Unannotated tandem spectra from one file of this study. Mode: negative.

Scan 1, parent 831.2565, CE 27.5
[70.1007 [200] 121.0284 [230] 134.0363 [4838] 135.0394 [220] 137.0235 [780] 139.0394 [220] 149.0599 [1500] 178.0263 [2981] 193.0500 [9999] 194.0531 [520] 355.1037 [1210]]

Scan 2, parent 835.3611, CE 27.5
[59.0125 [9999] 71.0125 [850] 73.0282 [410] 85.0282 [280] 89.0232 [320] 101.0233 [550] 113.0233 [440] 161.0445 [270] 331.1757 [230] 373.1866 [530]]

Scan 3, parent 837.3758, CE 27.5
[59.0125 [4709] 61.9870 [600] 71.0125 [1560] 73.0280 [770] 85.0281 [1140] 89.0229 [530] 96.9591 [410] 101.0230 [1290] 105.9010 [420] 113.0229 [1250] 364.2126 [410] 433.6642 [430] 545.3335 [9999] 546.3350 [1639] 677.0100 [410]]

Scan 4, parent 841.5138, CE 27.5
[73.9411 [6406] 80.9638 [9999] 81.9093 [6840] 234.8481 [7216] 332.3539 [7690] 402.9839 [8554] 660.8009 [8339] 755.1337 [7963] 841.5101 [8774]]

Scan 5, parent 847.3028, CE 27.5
[59.0125 [550] 137.0235 [2890] 151.0026 [1400] 151.0387 [660] 165.0184 [9999] 165.0546 [590] 166.0264 [4199] 179.0341 [2250] 180.0419 [6137] 181.0499 [4660] 195.0654 [8178] 210.0529 [1130] 225.0762 [6850] 387.1077 [680] 387.1519 [710] 416.1477 [520] 417.1556 [6918] 418.1594 [600] 595.2178 [6572] 596.2231 [1350] 643.2373 [2330] 644.2417 [670]]

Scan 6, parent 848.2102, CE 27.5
[61.9870 [9999] 151.0029 [280] 242.0222 [450] 243.0301 [700] 255.0293 [440] 270.0166 [900] 271.0236 [1030] 285.0412 [400] 298.0090 [240] 299.0193 [1910] 300.0262 [200] 313.0352 [1930] 314.0429 [3491] 315.0499 [1040] 623.1615 [7480] 624.1642 [980]]

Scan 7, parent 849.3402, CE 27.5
[59.0125 [9999] 71.0126 [1280] 73.0282 [400] 85.0282 [630] 89.0232 [390] 101.0232 [1000] 113.0233 [580] 161.0446 [530] 179.0553 [350] 269.1030 [1080] 311.1138 [670] 493.2293 [620]]

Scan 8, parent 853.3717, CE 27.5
[61.9872 [1460] 71.0126 [2240] 73.0282 [780] 83.0125 [410] 85.0283 [1000] 89.0232 [520] 95.0127 [230] 99.0077 [250] 101.0233 [1479] 113.0231 [850] 483.2972 [300] 501.3044 [460] 519.3175 [320] 543.3162 [430] 561.3281 [9999] 562.3323 [1839]]

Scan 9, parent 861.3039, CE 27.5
[71.0126 [1160] 72.9918 [430] 75.0075 [1190] 85.0283 [1240] 87.0077 [410] 89.0232 [300] 95.0127 [440] 99.0077 [710] 113.0234 [1440] 121.0285 [6591] 122.0317 [310] 231.0507 [360] 249.0616 [4340] 250.0662 [210] 371.0984 [9999] 372.1010 [840]]

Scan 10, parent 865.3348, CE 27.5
[71.0126 [940] 72.9918 [260] 75.0075 [1060] 85.0282 [1110] 87.0076 [340] 89.0232 [260] 95.0127 [300] 99.0076 [610] 113.0234 [1450] 115.0026 [210] 117.0185 [200] 121.0284 [5361] 122.0317 [210] 231.0507 [230] 249.0614 [3820] 371.0983 [9999] 372.1018 [770]]

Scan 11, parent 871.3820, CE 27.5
[71.0126 [5268] 73.0282 [2040] 83.0126 [1020] 85.0284 [1210] 87.0439 [480] 89.0231 [2450] 95.0127 [570] 101.0232 [3220] 113.0233 [2871] 119.0341 [1400] 125.0232 [450] 161.0448 [1330] 187.1333 [1980] 192.9519 [370] 221.2631 [370] 243.0506 [410] 331.1766 [6020] 332.1804 [780] 349.1873 [3020] 391.1486 [700] 391.1974 [9999] 392.2010 [1110]]

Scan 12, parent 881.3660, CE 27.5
[67.0176 [230] 87.0076 [750] 111.0077 [9999] 112.0109 [220] 173.0083 [1140] 881.3665 [330]]

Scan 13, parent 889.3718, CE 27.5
[71.0126 [9999] 72.9918 [660] 73.0282 [8529] 83.0127 [2859] 85.0283 [1660] 89.0233 [1870] 101.0233 [9101] 107.0492 [1110] 113.0234 [4099] 119.0341 [1330] 119.0490 [690] 131.0341 [740] 143.0338 [1060] 149.0446 [720] 149.0597 [830] 161.0446 [1940] 163.1125 [1130] 187.1124 [750] 205.1230 [8407] 313.1658 [620] 331.1766 [810] 373.1868 [2159]]

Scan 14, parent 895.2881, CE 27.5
[71.0126 [510] 194.0580 [260] 209.0815 [350] 227.0347 [580] 242.0216 [430] 243.0298 [2090] 255.0304 [530] 257.0450 [650] 270.0168 [590] 271.0254 [2110] 284.0331 [320] 285.0401 [1340] 286.0475 [430] 299.0201 [950] 300.0269 [440] 314.0434 [3930] 315.0492 [1070] 331.1767 [320] 373.1891 [440] 447.0938 [1000] 477.1041 [9999] 478.1062 [1040]]

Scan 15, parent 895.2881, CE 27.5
[71.0126 [510] 194.0580 [260] 209.0815 [350] 227.0347 [580] 242.0216 [430] 243.0298 [2090] 255.0304 [530] 257.0450 [650] 270.0168 [590] 271.0254 [2110] 284.0331 [320] 285.0401 [1340] 286.0475 [430] 299.0201 [950] 300.0269 [440] 314.0434 [3930] 315.0492 [1070] 331.1767 [320] 373.1891 [440] 447.0938 [1000] 477.1041 [9999] 478.1062 [1040]]

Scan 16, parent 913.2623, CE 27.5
[137.0235 [660] 151.0027 [1180] 166.0263 [4370] 167.0323 [230] 181.0498 [5649] 182.0533 [240] 387.1084 [980] 402.1321 [730] 417.1553 [9999] 418.1591 [1160]]

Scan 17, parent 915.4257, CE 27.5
[151.0028 [600] 166.0264 [560] 167.0298 [200] 178.9978 [260] 181.0499 [940] 182.0531 [350] 226.0267 [240] 243.0296 [730] 254.0218 [350] 255.0287 [370] 271.0248 [3469] 272.0298 [430] 300.0275 [4680] 301.0344 [1710] 417.1559 [850] 418.1590 [880] 419.1612 [800] 463.0883 [9999] 464.0916 [1140]]

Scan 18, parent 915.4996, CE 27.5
[78.9578 [3379] 96.9684 [330] 152.9949 [5058] 171.0055 [950] 227.0320 [290] 245.0430 [5898] 253.2171 [2739] 254.2209 [200] 433.2351 [250] 481.2571 [9999] 482.2611 [900]]

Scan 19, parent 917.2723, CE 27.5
[85.0283 [250] 121.0648 [350] 137.0962 [3510] 163.1120 [3820] 164.1153 [220] 173.0962 [330] 175.1120 [960] 201.0914 [710] 202.0990 [380] 217.1228 [9999] 218.1261 [600] 227.0343 [230] 235.1335 [4680] 236.1372 [270] 255.0298 [490] 279.1236 [620] 284.0325 [550] 285.0402 [750] 593.1510 [1560] 594.1545 [200]]

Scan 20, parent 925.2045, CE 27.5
[151.0030 [310] 210.8565 [200] 227.0346 [2539] 228.0392 [290] 243.0303 [1180] 255.0298 [3120] 256.0354 [600] 257.0454 [360] 270.0183 [220] 271.0240 [1260] 284.0327 [4409] 285.0400 [2199] 286.0482 [410] 299.0200 [300] 300.0260 [370] 301.0347 [200] 314.0441 [2300] 315.0500 [540] 447.0933 [9999] 448.0953 [1319] 477.1037 [6889] 478.1046 [680]]

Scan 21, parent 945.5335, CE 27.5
[71.0125 [430] 78.9577 [5019] 89.0232 [390] 96.9684 [630] 101.0234 [350] 152.9949 [9999] 171.0056 [370] 235.0815 [220] 267.1964 [930] 279.2328 [1260] 397.1346 [2030] 415.1455 [540] 431.2201 [3249] 432.2211 [280]]

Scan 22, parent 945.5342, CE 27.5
[78.9578 [5307] 96.9684 [630] 150.9792 [200] 152.9949 [9999] 171.0056 [370] 431.2202 [3720] 432.2228 [280]]

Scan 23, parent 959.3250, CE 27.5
[71.0126 [1579] 73.0281 [1070] 83.0125 [760] 85.0282 [880] 87.0075 [820] 89.0231 [650] 97.0283 [770] 101.0232 [3020] 113.0237 [1010] 132.0207 [960] 134.0364 [5209] 143.0339 [570] 149.0598 [690] 151.0604 [530] 160.0158 [5229] 161.0446 [730] 175.0392 [4919] 178.0259 [620] 191.0706 [410] 193.0499 [3479] 235.0606 [540] 959.3244 [9999]]

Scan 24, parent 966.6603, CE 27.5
[83.0489 [720] 96.9586 [200] 165.0544 [210] 195.0265 [190] 436.0765 [220] 605.0820 [230] 745.2004 [490] 805.2668 [300] 848.4521 [240] 904.6685 [370] 905.6760 [1379] 906.6743 [4089] 907.6705 [310] 966.6608 [9999]]

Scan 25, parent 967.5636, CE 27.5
[71.0126 [2190] 72.9915 [340] 73.0283 [310] 85.0284 [530] 87.0074 [530] 89.0231 [1730] 101.0230 [1420] 113.0233 [930] 119.0342 [710] 161.0447 [350] 179.0553 [560] 235.0824 [330] 247.2054 [340] 277.2169 [4829] 291.1963 [3230] 309.2070 [9999] 310.2101 [600] 397.1349 [4609] 415.1451 [1260] 689.3407 [930] 707.3539 [1070] 967.5696 [850]]

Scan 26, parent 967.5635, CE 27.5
[71.0124 [2549] 73.0282 [620] 89.0231 [1980] 101.0232 [1579] 113.0232 [1220] 119.0338 [600] 161.0447 [850] 174.8672 [560] 179.0544 [620] 196.1997 [540] 277.2163 [4470] 291.1978 [3100] 309.2076 [9999] 379.8585 [600] 397.1333 [4650] 403.4478 [600] 415.1465 [860] 419.2103 [600] 689.3388 [1060] 707.3469 [830]]

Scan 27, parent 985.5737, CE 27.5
[71.0125 [330] 89.0231 [270] 101.0232 [240] 153.1275 [340] 181.1226 [280] 207.1381 [200] 247.2061 [380] 273.1858 [200] 277.2172 [720] 291.1965 [2480] 309.2068 [9999] 310.2105 [610] 397.1347 [1190] 415.1456 [430]]

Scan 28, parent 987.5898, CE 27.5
[167.1434 [200] 195.1384 [780] 277.2172 [290] 293.2125 [560] 311.2227 [9999] 312.2260 [700] 397.1354 [430]]

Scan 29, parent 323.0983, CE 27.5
[59.0125 [5331] 69.0332 [1899] 71.0126 [6811] 73.0282 [3960] 83.0126 [420] 85.0283 [2480] 87.0076 [610] 89.0232 [2881] 97.0283 [1090] 99.0076 [590] 101.0232 [9999] 113.0233 [1820] 115.0390 [740] 119.0334 [940] 125.0233 [1520] 131.0344 [460] 143.0339 [980] 161.0448 [1540] 179.0552 [780] 185.0075 [620] 221.0659 [1410] 323.0981 [670]]

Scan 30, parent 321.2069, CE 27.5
[57.0333 [350] 59.0125 [310] 70.0491 [550] 71.0489 [9999] 73.0283 [290] 81.0332 [320] 83.0487 [300] 95.0492 [240] 97.0648 [340] 109.0649 [340] 137.0600 [310] 151.1123 [1040] 191.1428 [440] 193.1232 [300] 217.1237 [220] 225.1484 [300] 233.1542 [990] 249.1494 [970] 265.1806 [690] 289.1805 [710] 306.1837 [1529] 321.2071 [5927]]

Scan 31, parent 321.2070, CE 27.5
[59.0125 [1340] 71.0489 [2920] 81.0332 [910] 83.0488 [610] 109.0284 [900] 109.0647 [720] 111.0440 [5649] 125.0599 [410] 127.0753 [480] 137.0600 [820] 137.0959 [480] 141.0906 [450] 149.0962 [570] 151.0750 [390] 177.1278 [2820] 233.1541 [620] 235.1341 [660] 249.1489 [570] 289.1805 [2099] 303.1937 [400] 306.1852 [790] 321.2071 [9999]]

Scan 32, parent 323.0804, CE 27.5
[59.0125 [1460] 71.0126 [700] 89.0233 [330] 96.9589 [9999] 101.0235 [290] 113.0235 [240] 161.0446 [250] 323.0833 [770]]

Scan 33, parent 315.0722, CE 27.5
[71.0039 [230] 71.0124 [230] 85.0284 [220] 95.0125 [300] 108.0205 [9848] 109.0285 [2690] 113.0232 [200] 151.0395 [230] 152.0106 [6918] 153.0185 [3249] 153.0543 [360] 154.0215 [240] 165.0182 [290] 315.0721 [9999]]

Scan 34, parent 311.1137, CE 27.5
[59.0125 [9999] 71.0125 [730] 73.0282 [220] 85.0283 [400] 101.0229 [410] 113.0231 [230] 161.0446 [350] 269.1028 [300]]

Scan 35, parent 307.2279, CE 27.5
[59.0124 [3210] 71.0125 [1290] 73.0274 [880] 103.0387 [940] 161.0454 [1120] 203.0917 [1000] 304.2219 [1120] 307.2261 [9999]]

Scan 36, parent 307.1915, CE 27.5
[57.0331 [670] 59.0125 [2159] 71.0125 [1070] 79.9561 [950] 81.0335 [910] 83.0127 [780] 97.0282 [880] 97.0645 [1280] 123.0442 [760] 125.0961 [1770] 137.0961 [1540] 161.0445 [820] 163.1119 [1550] 185.1174 [2459] 191.1432 [1839] 207.1017 [1180] 209.1179 [3449] 225.1127 [1010] 245.1907 [4199] 289.1810 [9999] 290.1841 [820] 307.1917 [6230]]

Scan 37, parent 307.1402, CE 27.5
[58.0047 [280] 59.0126 [6191] 71.0126 [3130] 72.9920 [290] 73.0283 [270] 75.0071 [200] 83.0125 [360] 85.0281 [980] 87.0078 [320] 89.0233 [2149] 99.0805 [2619] 101.0232 [1750] 113.0237 [1010] 119.0341 [920] 127.0755 [790] 129.0917 [360] 131.0356 [180] 145.0862 [7470] 161.0454 [300] 187.0972 [340] 276.0791 [190] 307.1398 [9999]]

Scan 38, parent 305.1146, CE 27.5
[59.0126 [260] 82.0286 [330] 94.0285 [210] 96.0443 [330] 122.0362 [330] 138.0552 [9999] 139.0586 [320] 218.1182 [210] 233.0931 [430] 261.1246 [1040] 305.1146 [1490]]

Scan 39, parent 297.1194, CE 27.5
[53.9469 [420] 59.0125 [9999] 71.0126 [5400] 72.9917 [460] 73.0280 [1210] 73.0458 [460] 79.0177 [510] 83.0121 [420] 83.9037 [410] 85.0281 [1460] 89.0233 [3659] 90.0721 [490] 101.0233 [3139] 113.0233 [1739] 119.0336 [940] 135.0437 [490] 135.0652 [1560] 152.1960 [450] 161.0450 [600] 179.0551 [550] 297.1175 [2010]]

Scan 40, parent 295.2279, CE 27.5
[54.9624 [110] 59.0124 [460] 71.0125 [220] 171.1020 [3689] 172.1054 [200] 183.1189 [110] 277.2174 [5068] 278.2212 [510] 291.8879 [120] 295.2279 [9999]]

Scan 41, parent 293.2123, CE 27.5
[57.0334 [160] 59.0124 [280] 61.9870 [80] 71.0124 [250] 85.0281 [110] 89.0231 [110] 96.9588 [150] 97.0644 [140] 123.0808 [150] 125.0963 [390] 141.1276 [140] 149.0961 [170] 161.0443 [100] 171.1013 [210] 185.1176 [980] 197.1173 [250] 221.1540 [210] 236.1053 [190] 249.2207 [90] 275.2000 [410] 283.7643 [90] 293.2120 [9999]]

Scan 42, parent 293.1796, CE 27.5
[71.0126 [210] 79.9560 [240] 96.9590 [9999] 293.1796 [7348]]

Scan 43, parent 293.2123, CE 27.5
[59.0124 [150] 71.0124 [130] 81.0332 [100] 89.0230 [150] 121.1015 [240] 149.0965 [70] 161.0446 [60] 171.1016 [360] 179.1434 [50] 181.1590 [70] 191.1433 [80] 193.1589 [70] 220.1474 [80] 221.1538 [60] 225.1491 [150] 236.1046 [90] 249.2218 [100] 275.2006 [480] 276.2035 [50] 293.2122 [9999]]

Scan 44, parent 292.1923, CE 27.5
[59.0125 [310] 71.0126 [250] 156.1386 [9999] 157.1420 [420] 200.1286 [670] 220.1471 [290] 221.1547 [560] 236.1049 [330]]

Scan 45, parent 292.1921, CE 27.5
[59.0125 [420] 71.0127 [330] 89.0230 [290] 156.1385 [9999] 157.1424 [430] 161.0447 [200] 200.1287 [750] 220.1470 [210] 221.1538 [450] 236.1050 [450]]

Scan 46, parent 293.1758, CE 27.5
[59.0125 [250] 71.0126 [770] 177.0914 [470] 192.1148 [650] 205.1219 [490] 220.1463 [4509] 221.1542 [9999] 222.1573 [560] 236.1051 [7011] 237.1089 [300] 293.1763 [850]]

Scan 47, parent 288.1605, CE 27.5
[81.0334 [150] 93.0332 [90] 108.0442 [370] 109.0283 [400] 134.0237 [4130] 135.0320 [700] 136.0394 [3689] 137.0233 [180] 137.0425 [120] 148.0394 [120] 149.0471 [160] 176.0343 [600] 288.1605 [9999]]

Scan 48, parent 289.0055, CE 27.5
[59.0125 [430] 71.0126 [680] 72.9917 [4231] 74.9924 [1040] 87.0073 [450] 96.9589 [890] 102.9876 [560] 114.9877 [6249] 115.0023 [2049] 115.9885 [530] 133.0133 [2661] 142.9653 [940] 160.9752 [880] 172.9935 [1130] 184.9763 [1460] 186.9728 [9999] 187.9744 [490] 202.9865 [1460] 215.0049 [950] 228.9833 [6030] 229.9850 [690] 289.0050 [610]]

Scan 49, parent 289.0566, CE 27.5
[72.9919 [1730] 87.0075 [9999] 95.0491 [760] 103.0027 [940] 109.0284 [620] 111.0076 [1390] 121.0282 [1670] 123.0079 [1440] 123.0441 [1350] 124.0153 [1360] 130.9977 [3149] 139.0394 [1899] 146.9929 [690] 147.0441 [810] 149.0598 [890] 163.0389 [860] 165.0548 [1510] 177.0548 [800] 181.0496 [810] 239.0558 [2500] 255.0503 [840] 289.0563 [3811]]

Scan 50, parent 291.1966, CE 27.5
[57.0331 [130] 93.0696 [190] 97.0646 [190] 121.1012 [1120] 122.1045 [90] 123.0804 [160] 125.0960 [780] 141.8865 [90] 147.0802 [150] 185.1175 [1490] 186.1207 [110] 197.1177 [270] 211.1329 [160] 225.0481 [110] 231.2781 [100] 273.1842 [230] 279.1598 [90] 291.1965 [9999]]

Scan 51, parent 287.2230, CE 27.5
[53.0660 [70] 59.0124 [250] 61.9871 [150] 99.9246 [310] 113.0961 [490] 115.9195 [80] 116.9274 [180] 125.0231 [250] 127.1117 [290] 141.0915 [80] 143.1066 [380] 155.1070 [110] 171.1015 [440] 197.9018 [70] 201.1115 [170] 251.2016 [260] 267.1971 [90] 269.2117 [790] 270.2164 [140] 283.1922 [90] 285.2071 [860] 287.2228 [9999]]

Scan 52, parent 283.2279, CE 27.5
[59.0125 [270] 71.0125 [80] 89.0232 [100] 101.0231 [90] 127.1120 [140] 139.1115 [60] 151.8124 [50] 155.1066 [350] 171.1019 [720] 247.2058 [90] 265.2173 [1300] 265.2462 [70] 266.2200 [130] 281.2121 [140] 283.2276 [9999]]

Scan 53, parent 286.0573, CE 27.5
[52.0762 [2390] 59.0127 [2600] 71.0124 [2590] 109.0286 [4489] 115.0031 [4160] 132.0297 [9999] 152.0342 [9408] 162.0550 [3100] 236.0577 [6259] 286.0616 [3210]]

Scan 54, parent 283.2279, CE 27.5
[59.0126 [350] 71.0125 [130] 79.1102 [60] 89.0231 [80] 127.1119 [170] 132.9588 [60] 155.1068 [1410] 164.1556 [50] 171.1015 [70] 247.2060 [60] 265.2169 [1260] 266.2218 [70] 283.2279 [9999]]

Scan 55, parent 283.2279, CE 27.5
[59.0125 [1065] 71.0126 [399] 89.0231 [190] 101.0228 [171] 119.0341 [114] 121.0492 [95] 155.1069 [1198] 265.2170 [1331] 266.2201 [95] 268.0383 [114] 281.2134 [95] 283.2282 [9999]]

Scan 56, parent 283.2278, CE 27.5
[59.0124 [270] 107.0491 [8817] 108.0524 [330] 155.1071 [270] 163.1119 [8739] 164.1151 [520] 171.1015 [430] 265.2169 [860] 283.2281 [9999]]

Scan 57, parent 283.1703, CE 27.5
[59.0126 [230] 107.0490 [9999] 108.0523 [250] 155.1069 [200] 163.1119 [9657] 164.1151 [470] 171.1019 [420] 265.2173 [600] 283.1706 [8359]]

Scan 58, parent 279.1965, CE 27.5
[59.0126 [1560] 61.9868 [230] 63.0091 [220] 71.0124 [710] 83.0126 [230] 85.0280 [420] 85.0694 [200] 89.0228 [330] 101.0231 [400] 107.0854 [3969] 119.0345 [280] 171.1018 [9208] 172.1054 [310] 197.1185 [240] 217.1958 [850] 219.0298 [320] 261.1860 [9999] 262.1884 [860] 279.1962 [4990]]

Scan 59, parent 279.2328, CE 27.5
[59.0126 [480] 71.0126 [230] 89.0232 [100] 96.9587 [670] 101.0235 [110] 115.9196 [110] 180.0103 [90] 210.9592 [90] 245.9477 [100] 279.2328 [9999]]

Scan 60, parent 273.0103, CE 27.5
[110.9843 [200] 125.0083 [1010] 126.9877 [3059] 141.9750 [200] 168.9984 [9999] 170.0001 [900] 183.0141 [370] 211.0096 [200]]

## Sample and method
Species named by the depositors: Opuntia dillenii
MS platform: Q Exactive
Data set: Reference metabolome of Opuntia dillenii, several tissues, redundant spectra removed
